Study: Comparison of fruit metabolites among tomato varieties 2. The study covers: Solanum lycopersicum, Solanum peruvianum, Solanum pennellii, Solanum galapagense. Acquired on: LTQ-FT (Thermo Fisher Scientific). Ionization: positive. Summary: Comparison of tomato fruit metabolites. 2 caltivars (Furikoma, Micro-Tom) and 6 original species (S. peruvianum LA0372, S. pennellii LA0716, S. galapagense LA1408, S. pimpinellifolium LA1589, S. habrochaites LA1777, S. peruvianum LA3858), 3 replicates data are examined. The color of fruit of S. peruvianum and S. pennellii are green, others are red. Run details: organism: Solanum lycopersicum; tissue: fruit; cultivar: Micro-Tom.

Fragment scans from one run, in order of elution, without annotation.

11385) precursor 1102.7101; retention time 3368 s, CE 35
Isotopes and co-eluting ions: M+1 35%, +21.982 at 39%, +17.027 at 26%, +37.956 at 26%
339.2315[6]  391.2552[4]  485.2783[15]  486.2131[22]  487.2550[5]  504.3400[5]  515.2127[3]  536.2261[3]  537.1840[5]  607.2742[6]  608.3198[9]  633.4424[3]  647.2162[17]  648.2296[27]  665.2452[54]  666.2610[100]  746.3330[5]  834.4506[4]  835.3351[5]  892.4225[14]  893.3138[9]  970.5439[3]  971.4965[8]  989.5005[4]  1043.5723[5]  1044.3849[25]  1074.5854[3]  1084.5869[45]

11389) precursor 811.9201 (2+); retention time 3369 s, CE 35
665.7561[3]  666.6554[14]  667.4060[3]  680.1401[17]  680.8193[44]  681.5519[9]  722.8476[7]  723.5272[9]  728.3561[4]  736.6506[30]  737.4690[100]  738.4364[4]  788.9884[25]  794.0278[13]  795.0987[4]  802.4133[3]  995.4739[3]  996.6141[3]  1065.3281[3]  1066.4026[4]  1067.4126[6]  1164.6890[5]  1165.5471[8]  1166.4131[15]  1167.5476[4]  1221.7262[3]  1222.4683[5]  1223.5039[6]

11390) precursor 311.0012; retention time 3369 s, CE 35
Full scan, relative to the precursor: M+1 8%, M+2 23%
177.0072[2]  178.0702[3]  201.9215[4]  203.0934[5]  204.0727[7]  205.0001[12]  209.1399[4]  210.0631[5]  211.1649[3]  212.1349[2]  240.9418[2]  244.2955[3]  245.1417[29]  246.1752[11]  247.1286[56]  248.1782[8]  267.9598[16]  268.9423[37]  281.9075[9]  282.9979[100]

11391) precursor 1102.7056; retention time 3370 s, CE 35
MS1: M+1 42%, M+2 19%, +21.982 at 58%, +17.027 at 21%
339.2848[4]  356.3273[3]  391.3373[4]  485.2222[15]  486.1850[17]  487.3833[10]  504.3138[6]  505.3826[3]  515.2586[4]  599.3519[4]  607.2805[8]  608.2661[11]  632.1198[4]  647.2375[17]  648.3168[31]  665.3307[64]  666.3068[100]  834.5243[3]  860.3004[4]  891.2542[5]  892.4440[12]  893.4170[7]  971.5962[8]  989.3582[4]  1044.4022[24]  1074.4531[5]  1083.5437[4]  1084.5227[44]

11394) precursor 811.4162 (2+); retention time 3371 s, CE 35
308.1306[3]  538.2342[3]  666.1881[13]  666.8807[3]  671.6332[4]  680.2490[52]  681.0628[20]  722.7585[13]  723.6358[6]  728.0742[7]  736.7869[100]  737.4743[39]  788.5013[28]  793.6499[9]  794.4252[3]  801.9184[5]  994.4483[3]  995.4636[5]  1065.4224[4]  1066.4677[11]  1067.6445[2]  1164.6790[10]  1165.5288[18]  1166.5588[4]  1221.5682[4]  1222.4912[7]  1223.5015[2]  1359.4844[2]

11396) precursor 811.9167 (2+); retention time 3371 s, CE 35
665.7818[4]  666.6741[16]  667.3819[3]  680.2116[24]  680.9302[54]  682.1481[3]  722.7731[6]  723.3976[13]  724.0704[4]  728.6568[5]  736.7741[50]  737.5159[100]  788.8198[23]  789.4725[6]  794.1490[14]  795.1599[2]  802.6561[5]  995.4942[4]  996.4494[3]  1065.4453[3]  1066.5321[6]  1067.4476[7]  1164.4939[6]  1165.5696[13]  1166.4653[18]  1167.5005[3]  1222.5632[5]  1223.5237[7]

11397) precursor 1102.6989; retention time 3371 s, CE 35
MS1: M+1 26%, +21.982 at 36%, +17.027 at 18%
339.1353[6]  340.2050[4]  485.1912[17]  486.3128[24]  487.3083[5]  504.1866[3]  505.3099[2]  536.2659[2]  599.2627[3]  607.3054[9]  608.1936[7]  632.2871[3]  647.2932[21]  648.3696[26]  665.1572[82]  666.2741[100]  746.3090[4]  835.3126[3]  860.6674[4]  875.4387[4]  891.5929[3]  892.3352[10]  893.4646[8]  971.5659[9]  989.3578[5]  1044.2683[29]  1074.4358[5]  1084.4418[49]

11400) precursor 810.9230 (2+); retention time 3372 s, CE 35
308.1594[3]  665.7435[7]  666.3992[8]  679.7700[32]  680.4749[25]  722.3678[8]  723.0598[8]  727.8324[7]  736.5737[100]  737.4456[9]  787.8514[10]  788.6500[9]  792.7131[3]  793.3693[5]  794.1927[3]  801.6680[3]  994.3513[5]  995.4106[3]  1065.4375[7]  1066.5310[4]  1164.4520[17]  1165.4492[12]  1166.4775[3]  1221.4565[8]  1222.5454[4]

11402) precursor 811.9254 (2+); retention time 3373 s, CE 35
308.1425[2]  439.1360[2]  666.1802[6]  667.0756[12]  672.1074[2]  679.7993[5]  680.7715[58]  722.6999[5]  723.5248[13]  728.5400[5]  736.6673[33]  737.4661[100]  788.9736[25]  794.1270[11]  794.9404[3]  802.3590[2]  803.0416[2]  995.4277[4]  996.5056[2]  1065.4404[3]  1066.4446[6]  1067.4294[4]  1164.4807[6]  1165.5356[12]  1166.5214[17]  1167.6482[3]  1222.5573[3]  1223.5872[7]

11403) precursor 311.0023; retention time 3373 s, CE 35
176.1298[2]  177.0687[3]  178.0885[3]  201.9499[3]  202.9743[7]  203.9648[11]  205.0351[16]  209.0356[5]  210.1327[6]  211.1049[4]  212.1727[4]  226.0865[2]  241.0702[3]  244.0952[4]  245.1092[29]  246.0992[10]  247.0681[66]  248.0476[9]  267.9093[11]  268.9205[38]  282.2438[15]  283.0447[100]

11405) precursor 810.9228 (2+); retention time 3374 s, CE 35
308.2105[4]  456.2567[4]  538.2435[3]  666.0840[22]  680.0275[93]  680.9210[13]  722.6301[24]  723.5173[3]  727.5012[4]  728.2571[7]  736.3312[100]  736.9541[98]  779.9503[3]  788.0151[36]  789.0279[6]  793.2931[14]  794.2038[5]  801.5786[3]  994.3482[6]  995.3983[4]  1065.4637[16]  1066.5424[7]  1164.5271[34]  1165.5237[15]  1166.6089[5]  1221.5503[12]  1222.5107[8]  1223.5640[4]

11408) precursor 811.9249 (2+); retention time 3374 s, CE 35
666.1429[8]  666.9876[11]  680.3613[32]  681.0141[33]  681.9100[3]  722.7242[7]  723.5094[13]  728.2791[4]  736.7920[49]  737.4879[100]  738.4096[4]  765.0430[2]  788.9506[26]  794.1288[14]  795.0012[4]  802.8808[5]  994.5081[3]  995.4939[3]  996.4114[3]  1065.5671[4]  1066.5769[5]  1067.5081[5]  1164.5027[6]  1165.5305[12]  1166.4700[15]  1167.5421[4]  1222.5505[4]  1223.5205[9]

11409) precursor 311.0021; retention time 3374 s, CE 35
177.1133[3]  178.0615[4]  202.0176[2]  202.9965[9]  204.0132[9]  205.0247[14]  209.0771[7]  210.1633[7]  211.1415[3]  212.1225[3]  240.9759[3]  244.0190[2]  245.1272[30]  246.0686[10]  247.0706[65]  248.1124[8]  267.8907[17]  268.9967[39]  282.1432[15]  283.0849[100]

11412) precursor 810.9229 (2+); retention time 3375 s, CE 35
308.2871[3]  538.3046[2]  666.1081[11]  679.8310[29]  680.4781[29]  722.5291[12]  727.7820[5]  736.5305[100]  737.4081[11]  788.1275[20]  789.0062[2]  793.1525[7]  793.7932[4]  801.6190[3]  994.3393[4]  1065.4338[6]  1066.5364[3]  1164.5081[17]  1165.7495[10]  1221.4568[7]  1222.4430[5]

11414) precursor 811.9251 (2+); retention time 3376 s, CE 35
308.2286[3]  666.5368[12]  667.3662[3]  671.9877[3]  679.9684[11]  680.7457[59]  681.4307[13]  722.6203[5]  723.4540[20]  728.5765[7]  736.9028[68]  737.5890[100]  788.8408[22]  789.5099[7]  794.1523[18]  802.5065[6]  995.5043[4]  996.6083[4]  1065.5433[5]  1066.4163[4]  1067.5215[7]  1164.3418[6]  1165.4420[14]  1166.4709[17]  1167.5708[4]  1222.5210[5]  1223.5953[8]  1224.5415[3]

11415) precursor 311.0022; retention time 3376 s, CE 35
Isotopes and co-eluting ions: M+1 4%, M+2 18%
177.0539[3]  178.0930[3]  181.1548[2]  202.0650[3]  202.9221[7]  203.9885[8]  204.9890[15]  209.1017[5]  210.1175[6]  211.0805[3]  212.0156[3]  245.0714[31]  246.0618[11]  247.0551[58]  248.1260[8]  267.9807[11]  268.9860[36]  282.0275[8]  282.9985[100]

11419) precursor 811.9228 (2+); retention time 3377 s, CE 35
308.3334[3]  666.1693[8]  666.9062[13]  667.7090[4]  672.1262[3]  680.0975[23]  680.8206[44]  681.4725[13]  722.7380[5]  723.4872[16]  728.5748[5]  736.6205[29]  737.3132[100]  738.0185[20]  788.9886[27]  794.0965[13]  802.7745[4]  995.4376[3]  1065.5098[3]  1066.5603[6]  1067.5658[4]  1164.4844[6]  1165.5684[13]  1166.5593[17]  1167.5507[4]  1221.6740[3]  1222.5850[5]  1223.4993[5]

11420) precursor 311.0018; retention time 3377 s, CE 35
176.9267[2]  177.9790[3]  202.0858[4]  203.1057[6]  204.0278[7]  205.0174[15]  209.1760[5]  210.1066[7]  211.2314[2]  212.1318[3]  241.0279[2]  244.1144[3]  245.0875[28]  246.1714[9]  247.0917[56]  248.0999[7]  267.9345[14]  268.9169[36]  282.1535[12]  283.0748[100]

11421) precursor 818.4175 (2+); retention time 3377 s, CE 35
442.1355[5]  472.1294[8]  571.3284[5]  642.3646[5]  666.0703[20]  680.1022[60]  687.7301[5]  722.6522[14]  727.3942[6]  728.0037[5]  736.5080[54]  744.2174[10]  745.0758[5]  777.8435[41]  778.5129[25]  786.6675[100]  800.8608[14]  801.8226[8]  808.2548[5]  994.4406[8]  1065.4187[15]  1066.4963[8]  1164.4731[40]  1165.5776[19]  1221.5442[13]  1222.6245[7]  1358.5701[6]  1359.6005[5]

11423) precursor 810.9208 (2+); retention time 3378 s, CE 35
308.1759[2]  666.0245[13]  671.3698[2]  679.8719[27]  680.5029[19]  722.5892[14]  727.7861[4]  736.6260[100]  787.8353[10]  788.6098[9]  793.2120[7]  794.1771[3]  801.6155[4]  994.4464[3]  1065.3593[6]  1066.3595[3]  1164.4757[17]  1165.5248[8]  1221.4564[7]  1222.5754[5]

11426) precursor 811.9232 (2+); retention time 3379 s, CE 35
308.3141[4]  666.1312[6]  666.9000[14]  672.5754[3]  680.1783[24]  680.9662[56]  682.0610[2]  722.6812[6]  723.5213[13]  728.5659[9]  736.8882[69]  737.5939[100]  788.7944[21]  789.4678[8]  794.2394[14]  795.0502[3]  802.4871[6]  995.4331[3]  996.4495[4]  1065.4352[3]  1066.4763[6]  1067.5497[5]  1164.5468[7]  1165.5103[14]  1166.4968[18]  1167.5208[5]  1222.5166[5]  1223.5729[7]

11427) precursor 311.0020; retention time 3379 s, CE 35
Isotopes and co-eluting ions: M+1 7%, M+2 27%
177.1515[3]  177.9978[2]  201.9311[3]  203.0360[7]  204.0191[7]  205.0511[15]  209.0983[7]  210.0427[7]  211.1272[3]  212.1841[3]  243.9975[3]  245.0848[27]  246.1353[11]  247.0655[64]  248.1027[8]  267.9197[13]  268.9601[42]  282.0642[12]  283.0348[100]

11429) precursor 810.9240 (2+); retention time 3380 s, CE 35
308.2448[3]  666.0602[12]  680.0635[49]  680.9671[4]  722.5196[17]  723.4042[5]  727.4481[4]  736.5219[100]  737.3781[10]  788.0768[15]  788.9011[3]  793.4008[10]  801.5822[4]  994.5273[5]  995.4915[3]  1065.3689[9]  1066.4270[4]  1164.4468[17]  1165.4438[9]  1166.5771[3]  1221.5630[7]  1222.5248[5]  1358.6542[2]

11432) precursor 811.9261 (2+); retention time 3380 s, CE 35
308.1706[3]  666.1822[6]  666.8218[9]  667.6011[3]  680.2407[25]  680.9531[43]  682.1748[3]  722.7724[8]  723.5734[16]  728.6115[6]  736.7835[49]  737.5003[100]  738.3487[3]  788.8569[22]  789.5760[7]  794.0820[14]  794.9564[3]  802.6633[5]  995.3162[3]  1065.3738[3]  1066.5068[6]  1067.5361[5]  1164.7722[6]  1165.7588[13]  1166.5637[13]  1167.5508[4]  1222.6643[6]  1223.5455[6]

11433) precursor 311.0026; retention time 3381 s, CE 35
177.1719[3]  178.1178[4]  181.1617[2]  202.1022[3]  203.0752[5]  204.0336[8]  205.0372[12]  209.0976[6]  210.0414[5]  211.0402[3]  212.2254[3]  226.0030[2]  241.0588[2]  244.1046[3]  245.0573[27]  246.1167[11]  247.0585[53]  248.1378[8]  267.9790[10]  268.9779[34]  282.0549[10]  283.0255[100]

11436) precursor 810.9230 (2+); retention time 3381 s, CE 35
308.2331[2]  456.2771[3]  666.0422[12]  679.8695[31]  680.5076[20]  722.5556[12]  727.7380[5]  736.5911[100]  737.4347[7]  788.1003[18]  793.1243[7]  793.9383[3]  801.6723[3]  994.4866[4]  995.4205[2]  1065.4001[6]  1066.4899[3]  1164.4808[20]  1165.4800[9]  1221.5636[7]  1222.5515[5]

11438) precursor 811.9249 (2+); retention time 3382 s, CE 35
666.0389[6]  666.8959[11]  680.1232[20]  680.8292[29]  681.4690[11]  722.7366[4]  723.4281[12]  728.1866[3]  728.8354[2]  736.6599[27]  737.4414[100]  789.0399[21]  794.0668[9]  794.8235[2]  802.5684[4]  994.3718[4]  995.4162[3]  996.4666[3]  1065.5022[3]  1066.5906[6]  1067.6230[5]  1164.5343[3]  1165.6169[11]  1166.5242[12]  1167.4824[3]  1222.6603[5]  1223.6428[6]

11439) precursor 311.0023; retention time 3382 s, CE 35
177.0298[3]  177.9752[3]  181.1479[2]  201.9879[3]  202.9898[7]  203.9849[9]  205.0629[13]  209.1389[5]  210.1650[7]  211.1555[3]  212.1663[4]  244.2317[3]  245.0681[31]  246.0974[10]  247.0862[56]  248.1008[8]  267.9632[10]  269.0010[35]  282.0102[8]  283.0964[100]

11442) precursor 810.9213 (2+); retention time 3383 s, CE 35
308.1611[3]  456.3708[5]  538.3422[4]  626.2881[3]  666.0300[22]  679.7734[61]  680.4251[48]  722.3220[15]  723.0211[12]  727.8246[15]  736.2667[100]  737.0008[94]  764.0125[2]  788.1115[31]  789.0604[4]  793.1995[15]  794.0289[5]  801.7800[4]  994.4246[6]  995.4800[3]  1065.5088[15]  1066.4542[6]  1164.5422[29]  1165.5461[20]  1166.4720[4]  1221.4866[10]  1222.4280[9]  1223.5222[3]

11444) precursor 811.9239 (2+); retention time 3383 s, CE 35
308.2748[3]  666.1319[8]  666.9256[17]  680.1710[26]  680.8089[43]  681.4526[13]  723.3311[16]  723.9561[5]  728.6144[9]  736.6832[37]  737.3194[100]  737.9457[30]  789.0795[29]  794.0931[14]  795.0434[3]  802.5867[3]  994.5921[4]  995.5815[3]  1065.4987[4]  1066.4373[7]  1067.4297[8]  1164.4656[6]  1165.5193[11]  1166.5020[21]  1167.6409[4]  1222.6233[5]  1223.5647[6]  1224.5256[4]
